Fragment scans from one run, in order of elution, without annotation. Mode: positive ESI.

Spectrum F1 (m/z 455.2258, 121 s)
102.0548 66
139.0488 53
143.1141 62
166.0889 73
167.0843 53
169.1339 58
170.1382 87
176.0753 55
181.1045 62
183.1182 105
184.1324 111
185.1631 66
186.0923 73
194.0798 58
195.0756 58
199.1831 96
203.0972 77
209.1235 62
211.1441 94
215.1417 999
216.1467 124
222.0703 62
230.1192 75
237.2021 64
241.0835 102
244.1372 132
245.1135 98
263.1427 81
264.1362 55
292.1260 109
295.7321 75
308.1133 90
323.6774 75
338.1465 79
412.2688 53
419.1563 64

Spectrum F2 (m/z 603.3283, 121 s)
106.0531 46
147.0824 94
168.0661 46
169.1312 80
172.0725 58
183.1478 67
187.1110 74
197.1325 140
215.1427 92
217.0910 60
227.0990 114
229.1051 51
230.0998 66
233.1251 99
243.1604 46
244.1307 999
245.1341 130
246.1331 48
247.1469 40
261.1226 56
262.1240 47
328.2228 44
341.2008 43
345.1799 67
358.1600 67
360.1944 71
361.1954 56
367.1052 46
371.2077 52
374.1418 47
401.1631 52
404.0662 59
408.1894 43
458.2761 48
504.2495 125
570.3348 44

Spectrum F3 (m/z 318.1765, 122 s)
70.0649 245
81.0325 64
84.0809 97
105.0579 52
116.0725 66
120.0825 181
123.1187 57
125.0726 204
129.1001 158
130.0666 117
135.0941 54
136.0960 56
147.1143 56
148.0669 59
151.0855 80
153.0988 172
154.0887 52
157.0598 54
160.0789 160
165.0966 59
167.0268 61
170.0802 63
181.1035 139
193.0602 73
196.0741 61
203.1114 77
217.1347 111
226.1643 61
227.1224 381
228.1253 78
235.0867 73
244.1660 393
255.1214 197
263.1326 64
300.1753 999
301.1626 82

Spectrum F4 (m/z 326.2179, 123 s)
70.0638 40
71.0663 26
72.0800 26
84.0751 24
86.0959 183
88.0278 17
116.0725 176
117.0772 25
143.0838 19
148.0514 19
157.1763 23
165.1376 24
172.0471 31
174.0515 23
180.0387 26
183.1502 112
185.1662 149
190.0257 23
191.1256 17
192.1138 23
193.1311 31
197.1115 19
205.1554 17
210.0687 28
211.0861 20
213.1252 999
213.2493 22
214.1294 150
215.1394 36
226.1329 24
229.1535 106
230.1484 27
249.1284 23
265.1215 22
272.1730 33
276.1835 21

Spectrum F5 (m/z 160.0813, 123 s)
77.0380 41
79.0594 43
90.0485 31
91.0531 85
92.0616 33
95.0515 60
105.0448 38
116.0519 43
117.0598 160
118.1119 42
130.0627 79
132.0503 44
141.0478 28
142.0636 84
144.0460 24
145.0422 27
158.0614 45
160.0776 999

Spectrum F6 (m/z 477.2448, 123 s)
85.0514 116
86.1009 110
129.0949 119
146.0649 116
149.0224 113
150.0563 122
151.0630 348
166.0644 103
168.0693 377
171.0827 119
183.1098 110
197.1287 129
205.0641 135
212.0874 103
214.0541 197
215.1466 155
216.0601 113
223.1343 100
229.1559 999
230.1548 184
234.1495 106
235.0735 122
237.1269 400
249.0886 145
251.0738 100
265.1215 106
267.1803 129
278.1465 119
281.0616 103
321.6970 100
325.1702 113
341.2011 113
360.1050 126
377.2002 103
378.1272 451
379.1338 100

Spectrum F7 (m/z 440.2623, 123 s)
70.0651 227
116.0725 149
120.0854 80
136.0690 70
139.0865 95
150.0590 70
166.0890 121
167.0780 379
170.1384 75
171.0708 242
173.1213 80
174.1019 82
176.0755 77
183.1490 149
184.1059 229
185.1075 118
195.0806 211
196.0645 394
197.1037 85
199.1079 88
211.1467 363
212.1062 999
213.0959 332
214.0951 98
227.1103 214
228.1031 93
229.1514 258
230.1168 139
301.1610 90
310.1378 188
325.1889 160
326.1991 157
327.1761 265
377.1383 77
408.2155 90
423.2249 116

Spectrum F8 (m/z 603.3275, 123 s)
136.0751 171
147.0791 82
156.0784 39
169.1348 103
185.0887 39
197.1297 265
198.1321 42
199.0984 48
203.1086 71
207.2422 47
213.1283 67
215.1456 66
216.1163 55
226.1224 41
227.1061 84
229.1635 41
233.1308 190
244.1314 999
245.1342 136
246.1295 45
261.1281 170
263.1429 47
270.1159 47
283.1544 41
287.1366 41
295.1299 52
315.1232 39
342.1790 50
343.1819 39
360.1943 62
407.1956 95
454.2739 41
478.1912 40
489.2337 68
504.2530 70
507.2587 40

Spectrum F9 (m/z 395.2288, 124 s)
70.0638 293
101.0722 103
102.0591 123
110.0728 999
111.0711 123
113.1115 126
130.0454 173
136.0812 109
138.0662 142
147.1145 114
155.0948 787
168.0994 173
169.0926 170
181.1026 170
183.1539 349
208.1149 137
211.1471 184
213.1130 137
217.1165 564
220.1045 117
221.1021 310
225.1383 123
235.1249 181
245.1240 296
249.0997 575
250.1012 232
266.1261 918
267.1281 285
269.0486 117
302.1601 117
314.1881 140
328.1377 112
329.1450 109
339.2110 140
345.1686 254
363.1742 299

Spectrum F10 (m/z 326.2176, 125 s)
70.0641 441
72.0801 250
86.0955 514
87.1034 53
116.0720 289
129.1022 46
144.0920 80
147.0372 65
147.1377 56
167.1505 70
172.0393 51
173.0440 75
175.0958 78
178.0602 53
180.1244 53
183.1494 386
185.1698 315
186.1677 87
190.0320 138
191.0816 56
192.1227 70
208.1167 49
213.1246 999
214.1252 255
215.1370 225
217.0826 53
218.1357 56
229.1580 267
230.1582 80
235.1161 63
272.1311 78
276.1693 141
298.1268 49
300.1000 65
324.1597 49

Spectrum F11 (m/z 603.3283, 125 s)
70.0652 34
130.0454 27
136.0741 64
147.0789 119
169.1346 100
181.1049 13
197.1304 170
202.0905 13
202.8886 13
213.1284 22
215.1401 16
227.1063 60
229.1536 16
233.1305 69
244.1313 999
245.1331 75
246.1246 16
261.1234 66
266.1371 16
304.1771 14
326.1707 27
327.1786 24
328.1266 14
342.1841 35
360.1969 69
407.1878 87
408.0998 15
408.2053 18
414.2518 13
457.2603 19
489.2329 16
504.2466 59
505.2483 22
544.8565 14
578.5083 15
585.3041 16

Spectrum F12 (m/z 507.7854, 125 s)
70.0637 234
110.0720 131
126.0570 121
155.0917 232
159.0893 106
169.1305 150
180.1184 190
191.0867 185
195.1151 116
209.0938 131
213.1252 200
217.1225 999
218.1231 145
235.1130 195
237.1141 234
244.1299 141
246.1196 190
250.0952 101
266.1254 439
286.1656 99
300.1552 99
314.1781 284
328.1965 234
328.6853 113
342.1907 106
345.1721 207
346.1566 212
363.1793 215
364.1790 113
390.0459 104
446.2041 104
474.2016 183
475.2132 173
476.2626 118
491.2221 104
492.2389 111

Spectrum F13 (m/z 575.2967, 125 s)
120.0757 312
145.1114 85
157.0645 91
173.1317 107
187.1113 104
195.1115 88
205.0916 85
215.1404 242
216.1023 213
217.1342 922
220.1170 115
223.0678 109
226.1215 277
230.1168 317
231.1206 208
232.1059 99
234.1081 157
243.1320 160
245.1306 634
251.1504 85
265.0905 85
312.1843 115
314.1653 189
322.2003 88
323.1786 88
327.0695 85
331.1642 448
332.1660 144
338.1353 91
339.1910 85
345.6543 130
428.2175 999
429.2093 224
442.2908 104
474.2135 88
494.9355 91

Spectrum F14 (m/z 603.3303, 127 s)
70.0634 21
126.0584 16
130.0474 12
136.0766 38
137.0809 13
147.0793 90
169.1364 115
197.1307 131
198.1327 11
227.1047 65
233.1308 51
234.1298 10
244.1315 999
245.1347 88
246.1390 17
261.1226 62
262.1266 19
314.1791 10
326.1722 13
342.1932 13
360.1927 43
361.1966 14
407.1958 81
408.2018 17
457.2463 18
504.2470 33

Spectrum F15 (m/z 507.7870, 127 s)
110.0723 216
159.0897 119
167.1171 158
181.0985 146
183.1490 106
191.0814 254
199.1113 85
207.1060 91
208.1124 117
209.0956 95
217.1218 999
218.1188 161
235.1229 182
237.1183 114
246.1224 149
248.1158 90
249.0992 92
266.1276 600
300.1519 133
314.1717 717
315.1772 128
327.1623 145
328.6862 120
329.1635 118
339.2044 87
345.1735 188
346.1646 143
347.1596 95
363.1770 420
364.1851 104
446.2159 97
456.2047 97
473.2264 148
474.2066 373
476.2580 122
491.2344 135

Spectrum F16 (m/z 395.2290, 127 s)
70.0672 76
84.0461 71
86.0980 88
110.0743 664
123.0621 69
149.0821 69
155.0918 919
163.0880 69
166.0616 76
168.0910 74
181.0977 143
183.1647 88
194.0875 67
198.1231 84
199.1104 155
207.1082 69
211.1422 123
217.1180 351
218.1215 106
221.1063 145
227.1029 80
233.1069 100
235.1192 96
236.1530 69
245.1225 98
248.1172 71
249.1024 468
250.1045 184
266.1257 999
296.1577 127
314.1789 88
322.1866 92
345.1776 108
348.2064 71
363.1763 165
364.1856 88

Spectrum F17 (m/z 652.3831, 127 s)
70.0629 21
180.1156 24
181.0987 81
183.1552 35
195.1171 25
198.1268 30
207.1026 31
208.1102 131
209.1013 37
211.1447 38
212.1430 22
213.1238 38
217.1220 299
218.1231 30
226.1202 44
227.1052 19
229.1586 23
276.1741 98
277.1834 18
294.1834 29
296.1584 26
304.1805 22
314.1743 999
315.1735 120
321.1944 74
322.1786 179
323.1817 29
339.2046 254
340.2086 81
391.2389 27
419.2311 25
427.2551 43
428.2531 21
436.2588 35
634.3635 90
635.3522 32

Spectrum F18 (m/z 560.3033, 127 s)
71.0609 20
74.0577 23
86.0984 45
136.9748 19
140.0726 22
141.0883 25
168.0589 27
169.1315 33
183.1531 21
185.0923 23
199.1160 56
203.1030 360
204.1065 50
211.1452 18
213.1561 19
217.1204 999
218.1283 85
226.1319 22
230.1131 19
231.0999 513
232.1007 33
233.1123 24
241.1154 32
244.1396 19
245.1172 75
246.1261 32
255.1322 20
267.1281 22
300.2014 18
312.1881 25
316.1761 18
318.1058 25
330.2032 76
344.1969 20
360.1871 25
416.6678 22

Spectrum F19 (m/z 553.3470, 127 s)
70.0636 47
88.0397 24
147.0776 54
152.0880 24
154.0594 24
167.1255 24
173.0560 26
183.1524 63
184.1147 74
195.0757 30
197.1250 44
198.1321 27
201.1266 29
211.1463 357
212.1047 105
213.1309 31
215.1428 28
217.1199 25
218.0789 26
227.1023 56
228.1266 32
229.1539 52
230.1618 50
244.1312 999
245.1329 137
246.1368 35
280.1911 26
286.1437 25
292.1318 26
310.2177 45
314.1733 26
327.1635 39
342.6978 31
345.1919 25
407.2605 43
476.2555 25

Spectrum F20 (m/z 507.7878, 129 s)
70.0644 133
110.0719 262
155.0933 97
163.0879 62
180.1121 53
181.0980 111
191.0825 167
195.1163 73
199.1124 82
208.1102 112
209.0922 122
213.1215 69
217.1196 999
218.1216 74
226.1170 53
235.1215 121
237.1219 169
246.1250 81
249.1021 107
266.1246 393
296.1572 56
300.1529 80
314.1747 400
315.1758 94
318.1692 52
327.1527 86
328.1698 63
337.1885 75
345.1685 331
346.1525 185
363.1794 319
446.2149 61
448.2597 67
473.2227 191
474.2112 279
491.2408 75

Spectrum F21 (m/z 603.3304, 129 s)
98.0627 22
130.0544 14
136.0770 59
142.1474 12
147.0792 101
169.1346 101
170.1358 18
179.1161 14
197.1302 201
198.1316 62
203.1042 12
217.1098 14
226.1157 17
227.1068 51
228.1086 17
230.1219 14
233.1322 122
234.1343 14
244.1322 999
245.1349 84
246.1368 29
261.1245 69
262.1227 12
314.1699 12
326.1746 18
342.1872 23
358.1692 15
360.1931 57
361.1855 12
407.1929 74
408.1906 33
441.2317 15
457.2397 19
489.2348 19
504.2473 49
505.2489 16

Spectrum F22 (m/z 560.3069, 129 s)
70.0650 25
86.0990 30
120.0775 11
140.0716 58
141.1073 18
158.0863 16
168.0665 55
169.1001 15
185.0927 22
187.0711 12
199.1085 30
201.1190 14
203.1052 331
204.1075 63
211.1416 20
212.1023 16
217.1206 999
218.1240 100
231.1002 430
232.1022 55
244.1257 11
245.1174 22
256.1231 13
328.1363 13
330.2039 39
331.1971 13
344.1922 14

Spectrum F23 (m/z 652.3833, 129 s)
180.1155 38
181.1011 35
182.0453 23
183.1478 65
191.0813 61
195.1272 26
198.1244 34
205.0365 22
207.0998 26
208.1115 48
209.0940 83
211.0673 22
211.1445 35
213.1226 22
217.1209 212
218.1234 49
226.1205 92
276.1695 74
278.1840 22
285.1094 22
296.1597 51
314.1734 999
315.1806 207
316.1777 24
321.1940 26
322.1790 199
339.2069 146
341.2243 24
373.8402 23
419.2370 82
427.2536 31
436.2597 30
474.1988 27
634.3567 138
635.3562 40
652.3755 29

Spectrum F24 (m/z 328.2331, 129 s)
70.0649 511
72.0816 140
86.0890 77
87.0140 67
110.0748 132
116.0760 112
138.0929 81
147.0988 91
152.0879 47
157.0802 93
180.1070 128
181.0950 102
182.1313 53
183.1530 121
184.1497 60
186.1705 47
191.0735 47
199.1046 75
204.0611 47
207.1025 133
208.1104 97
209.1093 58
210.0777 58
211.1507 79
213.1285 188
214.1277 97
215.1430 383
216.1442 53
229.1560 999
230.1606 156
239.1497 51
254.1567 46
276.1758 74
291.1790 70
294.1121 47
322.1884 116

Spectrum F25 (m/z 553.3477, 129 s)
98.0639 21
130.0524 16
147.0781 120
155.1530 19
167.0852 37
182.0969 16
183.1505 115
184.1080 32
197.1287 57
198.1141 18
201.1275 39
203.1039 23
211.1451 185
211.2248 20
212.1076 251
213.1135 23
215.1427 21
227.1016 68
228.1007 30
229.1579 43
230.1218 22
244.1315 999
245.1317 54
246.1193 32
292.2023 23
297.1367 22
310.1515 27
310.2166 69
327.1665 107
328.1697 25
343.2016 32
357.8102 17
384.3513 18
407.2548 18
422.2285 23
440.2611 46

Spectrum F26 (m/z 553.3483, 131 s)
70.0650 24
86.0949 29
98.0625 33
130.0501 19
147.0784 167
148.0795 13
155.1529 29
167.0819 14
169.1361 33
183.1491 177
195.0754 22
197.1305 44
201.1238 31
211.1449 309
212.1124 50
213.1175 14
227.1064 50
229.1553 39
230.1176 24
233.1358 13
235.2818 13
243.9783 13
244.1309 999
245.1310 109
246.1360 34
289.0618 13
292.1990 69
307.1517 21
310.2137 33
343.2050 60
406.6709 13
408.3178 13
433.7260 16
440.2496 34
539.2312 13
553.3422 30

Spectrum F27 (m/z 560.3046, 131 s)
70.0650 52
141.0983 79
152.0956 65
168.0743 59
169.0977 106
184.1582 52
192.1046 70
199.1155 58
200.1382 54
202.1263 65
203.1044 491
209.0994 68
217.1197 999
218.1231 85
227.1026 59
229.1531 61
231.0968 322
235.1547 54
239.2777 81
244.1298 164
245.1158 547
246.1248 110
251.1138 65
263.1395 101
274.1635 54
306.1583 77
314.1462 54
318.1509 72
326.1703 56
329.1816 59
333.1485 59
341.1063 61
351.1807 56
354.1542 54
360.1997 65
373.2147 59

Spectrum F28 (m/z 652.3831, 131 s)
163.0878 62
198.1236 64
208.1145 212
209.0923 95
210.0960 60
211.1456 91
217.1181 616
222.1258 66
244.1358 139
261.1611 58
263.1115 90
276.1705 128
288.1090 104
304.1875 66
314.1732 999
315.1804 321
321.1890 219
322.1830 192
328.2297 68
339.2064 325
341.1769 88
353.6626 68
370.0662 66
392.2384 62
397.7106 100
408.1504 60
418.2536 77
419.2286 84
431.1546 91
435.2405 69
436.2559 139
447.2364 66
524.3130 73
541.7354 75
634.3495 122
635.3593 86

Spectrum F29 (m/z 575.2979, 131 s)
120.0753 95
183.1045 124
183.1735 95
188.1061 95
195.1199 103
198.1290 160
199.1200 139
209.0947 98
215.1393 124
217.1355 783
218.0787 121
218.1459 103
219.1200 95
221.0916 89
225.1665 89
226.1212 121
227.1161 106
229.1539 103
234.1175 151
245.1282 461
270.1573 115
279.1462 92
302.1455 95
314.1464 130
323.1728 127
324.1742 98
331.1625 706
350.2014 95
374.1605 95
426.2365 100
428.2140 999
429.2173 154
470.2193 127
504.2371 92
530.2992 130
575.3034 186

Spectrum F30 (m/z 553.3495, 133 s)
70.0632 23
86.0944 16
130.0498 28
147.0787 132
169.1353 25
183.1509 122
197.1317 17
211.1461 189
212.1471 29
226.1219 11
227.1039 60
229.1560 15
244.1319 999
245.1337 81
246.1325 10
292.2007 11
310.2141 46
343.1971 35
407.2645 20
440.2522 13

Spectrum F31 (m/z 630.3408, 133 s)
70.0628 29
129.1032 49
130.0524 36
146.0648 17
147.0789 121
195.1111 18
196.0560 19
217.1360 40
222.1217 36
226.1144 21
227.1060 56
229.0857 17
240.1363 112
241.1402 28
244.1304 999
245.1325 121
246.1300 31
258.1559 33
266.1392 28
276.1831 26
279.1250 28
304.1713 24
305.1719 21
308.7401 22
309.1925 34
326.1704 17
331.1622 23
337.2014 36
349.0392 18
369.1930 95
387.2083 93
391.2012 131
392.2057 35
484.2554 24
485.2551 18
498.2298 23

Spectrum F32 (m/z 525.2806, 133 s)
86.0949 95
117.0771 64
136.0067 71
147.0807 251
148.0822 64
152.1036 76
157.1121 64
169.0923 71
173.0940 69
181.0577 78
193.1042 81
197.1284 85
211.1414 78
213.1258 81
217.1144 66
227.0987 81
229.1629 88
233.1554 71
244.1295 999
245.1351 114
252.0946 64
254.1493 114
266.1392 71
267.1175 88
296.1476 69
314.1928 100
328.2458 71
330.2002 66
363.2440 69
376.1483 76
394.1343 69
409.3619 71
415.1467 64
418.2302 64
461.1732 88
523.2092 69

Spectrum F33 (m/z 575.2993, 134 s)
70.0670 95
116.0724 158
120.0823 415
121.0762 98
126.0496 101
130.0524 113
132.1102 125
147.0763 167
175.0955 107
184.0891 119
195.1111 152
197.1485 119
198.1230 179
201.1313 110
217.1314 942
218.1319 170
226.1212 513
234.1117 397
244.1322 143
245.1311 886
251.1495 125
261.1288 104
267.0966 107
271.1250 110
297.1696 98
323.1745 110
324.2085 107
331.1624 680
332.1549 110
350.2071 301
428.2131 999
429.2163 498
430.2056 152
447.2524 197
448.2565 122
470.2400 173

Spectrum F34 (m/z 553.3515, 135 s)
70.0654 19
86.0972 10
130.0522 29
147.0784 112
169.1358 20
183.1520 89
197.1308 17
211.1469 142
212.1480 15
227.1054 41
244.1334 999
245.1338 72
292.2066 12
310.2156 26
343.1998 18
407.2643 12
440.2503 13

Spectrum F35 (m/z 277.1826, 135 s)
70.0651 377
84.0457 145
86.0950 244
98.0611 179
101.0744 82
115.0859 102
126.0570 54
130.0505 176
137.0735 137
142.1251 46
146.0573 46
147.0787 229
148.0902 48
151.1228 150
161.1001 46
164.0827 48
165.1435 87
167.1587 46
169.1359 410
170.1385 81
181.0923 92
183.1504 999
184.0770 63
184.1530 117
194.1344 89
195.0848 59
197.1269 143
198.0247 63
211.1472 551
212.1492 122
213.1524 58
227.1077 158
228.1032 48
244.1304 341
245.1364 82
264.2099 81

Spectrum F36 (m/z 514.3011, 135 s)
70.0672 74
72.0827 41
102.0550 66
109.0742 32
127.0896 63
155.0832 442
156.0869 36
159.0780 133
169.1339 204
171.1543 45
187.0711 195
197.1310 300
225.1261 58
226.1342 45
229.1499 79
233.1237 36
243.1369 340
244.1359 45
254.1550 181
256.1325 147
261.1475 85
284.1275 999
285.1325 122
300.1536 51
302.1336 118
312.1936 45
318.1655 50
355.2007 46
378.1294 58
383.1935 111
397.2158 127
401.1951 56
415.2202 705
416.2217 201
468.2880 35
477.2720 33

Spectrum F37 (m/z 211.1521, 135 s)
70.0641 216
86.0951 151
98.0633 224
103.0231 54
108.0448 70
114.0930 89
127.0824 81
138.1296 197
153.0723 173
154.0755 999
155.1545 313
164.0501 51
167.0516 89
167.1587 89
169.0760 54
170.0969 92
179.1335 65
180.1073 86
183.1530 178
184.1531 81

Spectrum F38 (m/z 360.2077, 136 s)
70.0650 206
71.0664 51
74.0578 58
86.1010 60
104.0525 115
105.0579 47
132.1105 44
148.0890 35
154.0991 60
155.0818 38
157.0725 51
159.0920 55
170.0534 53
180.1586 49
181.1208 51
183.0963 64
183.1541 100
188.0978 46
202.1147 57
206.1152 89
211.1603 36
213.1005 66
217.1369 160
227.0935 44
229.1567 999
230.1563 67
239.1403 55
239.7912 38
240.0973 51
242.0964 60
247.1251 120
263.1404 106
264.2091 53
278.1467 53
299.0851 46
355.2834 60

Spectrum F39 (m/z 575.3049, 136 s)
70.0672 92
106.0577 53
120.0835 316
173.0524 56
176.0671 56
178.0942 55
189.1377 95
195.1128 164
198.1185 125
211.1418 112
213.1279 68
215.0776 60
215.1430 76
216.1022 121
217.1346 568
218.1384 69
226.1237 332
229.1565 72
234.1158 105
244.1285 114
245.1312 510
246.1227 85
247.1452 66
261.1223 129
314.1359 141
323.1726 135
331.1648 451
332.1633 150
342.1721 83
410.2065 57
428.2142 999
429.2212 221
447.2495 55
468.5399 72
543.2064 53
575.3077 249

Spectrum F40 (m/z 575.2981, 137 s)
70.0643 128
98.0617 48
104.0543 50
106.0533 54
120.0821 441
126.0570 63
157.0942 44
198.1269 66
215.1191 51
216.1014 142
217.1348 744
218.1365 66
226.1220 366
227.1210 46
229.1572 90
230.1190 48
231.1190 46
234.1135 150
237.1142 42
245.1344 406
246.1312 81
313.1586 84
314.1373 155
315.1432 67
323.1662 56
324.1773 55
331.1628 463
332.1619 57
333.1679 50
341.1837 81
342.1782 60
428.2142 999
429.2180 228
470.2477 55
530.3006 44
575.3022 66

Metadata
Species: Pseudomonas aeruginosa
Mass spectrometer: microTOF LC
This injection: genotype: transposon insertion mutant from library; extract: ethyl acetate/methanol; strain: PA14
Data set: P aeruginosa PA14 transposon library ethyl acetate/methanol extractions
